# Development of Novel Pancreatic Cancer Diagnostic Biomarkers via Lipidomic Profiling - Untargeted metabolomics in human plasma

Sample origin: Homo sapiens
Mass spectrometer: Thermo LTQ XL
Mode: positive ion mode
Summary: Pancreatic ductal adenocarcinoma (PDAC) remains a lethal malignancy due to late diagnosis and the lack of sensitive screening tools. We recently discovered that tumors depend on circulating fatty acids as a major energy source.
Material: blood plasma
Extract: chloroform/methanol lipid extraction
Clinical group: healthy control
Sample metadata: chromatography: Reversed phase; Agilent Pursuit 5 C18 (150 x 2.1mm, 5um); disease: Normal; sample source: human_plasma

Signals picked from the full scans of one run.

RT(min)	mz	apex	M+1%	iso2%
2.89	288.288	3.5e6	-	-
2.89	276.216	1.3e6	-	-
2.89	185.116	1.1e6	-	-
2.94	301.139	2.6e6	-	-
2.94	205.083	1.5e6	-	-
2.94	149.022	1.1e6	-	-
2.95	279.158	4.7e6	17	-
2.96	205.074	7.6e5	-	-
3.02	260.229	7.6e5	-	-
3.06	200.200	6.4e5	-	-
3.07	393.309	3.9e7	25	3
3.08	415.290	2.7e6	26	-
3.15	157.083	4.9e5	-	-
3.17	185.116	3.7e5	-	-
3.20	288.288	2.6e6	-	-
3.24	273.205	7.6e5	-	-
3.25	290.283	4.2e6	23	-
3.25	358.293	1.0e6	-	-
3.25	352.305	6.7e5	-	-
3.27	111.116	9.2e5	-	-
3.28	199.168	4.2e6	-	-
3.28	287.220	3.9e6	-	-
3.29	304.247	2.8e6	-	-
3.29	309.202	2.5e6	-	-
3.29	145.016	4.5e5	-	-
3.31	157.083	4.6e5	-	-
3.33	247.225	9.8e5	-	-
3.33	269.207	6.8e5	-	-
3.33	264.252	5.8e5	-	-
3.37	329.257	1.1e6	-	-
3.38	185.116	3.9e5	-	-
3.40	370.293	4.7e5	-	-
3.41	62.067	3.8e5	-	-
3.48	468.306	1.4e6	-	-
3.49	564.303	7.0e5	-	-
3.50	542.321	2.8e6	26	-
3.50	195.035	4.4e5	-	-
3.52	285.241	5.7e5	-	-
3.53	287.220	9.5e5	-	-
3.53	301.215	7.7e5	-	-
3.53	323.197	4.4e5	-	-
3.53	304.246	4.2e5	-	-
3.53	185.116	3.3e5	-	-
3.56	145.016	2.6e5	-	-
3.58	279.158	2.7e5	-	-
3.61	494.322	2.1e6	22	-
3.62	516.304	5.4e5	-	-
3.62	62.067	3.4e5	-	-
3.63	299.256	6.5e5	-	-
3.69	228.231	1.4e6	-	-
3.72	568.337	1.3e6	37	-
3.75	482.322	3.9e5	-	-
3.75	544.337	1.4e6	28	-
3.77	336.325	6.1e5	-	-
3.78	299.257	3.2e5	-	-
3.79	520.337	5.5e6	25	-
3.79	200.200	1.2e6	-	-
3.79	542.319	8.2e5	-	-
3.80	301.236	5.2e5	-	-
3.81	303.230	5.6e5	-	-
3.87	62.067	3.5e5	-	-
3.88	327.230	5.3e5	-	-
3.89	344.257	1.1e6	-	-
3.89	349.212	4.5e5	-	-
3.91	316.319	9.5e5	-	-
3.91	315.251	5.3e5	-	-
3.91	275.257	3.8e5	-	-
3.93	546.354	3.6e5	-	-
3.94	519.322	3.6e5	-	-
3.95	62.067	3.2e5	-	-
3.97	518.319	1.3e6	-	-
3.98	496.337	2.1e7	26	4
3.98	115.258	3.0e5	-	-
3.99	280.262	3.1e5	-	-
4.04	313.272	4.8e5	-	-
4.05	297.277	1.2e6	-	-
4.07	242.246	9.0e5	-	-
4.07	522.353	6.2e6	29	-
4.09	544.335	8.9e5	-	-
4.12	372.309	9.5e5	-	-
4.12	214.252	8.6e5	-	-
4.16	480.342	1.1e6	-	-
4.17	256.262	8.1e6	18	-
4.17	278.244	1.1e6	-	-
4.20	343.319	1.5e6	-	-
4.20	365.301	9.8e5	-	-
4.20	281.171	5.1e5	-	-
4.21	325.309	2.3e6	-	-
4.21	510.353	9.7e5	-	-
4.25	482.358	1.8e6	-	-
4.25	331.283	7.0e5	-	-
4.27	353.265	1.8e6	-	-
4.27	304.260	1.4e6	-	-
4.28	228.231	2.3e7	17	-
4.28	282.278	9.2e6	19	-
4.28	269.225	1.0e6	-	-
4.29	270.278	1.5e6	-	-
4.30	346.273	2.7e6	-	-
4.33	348.309	7.9e5	-	-
4.33	331.283	6.4e5	-	-
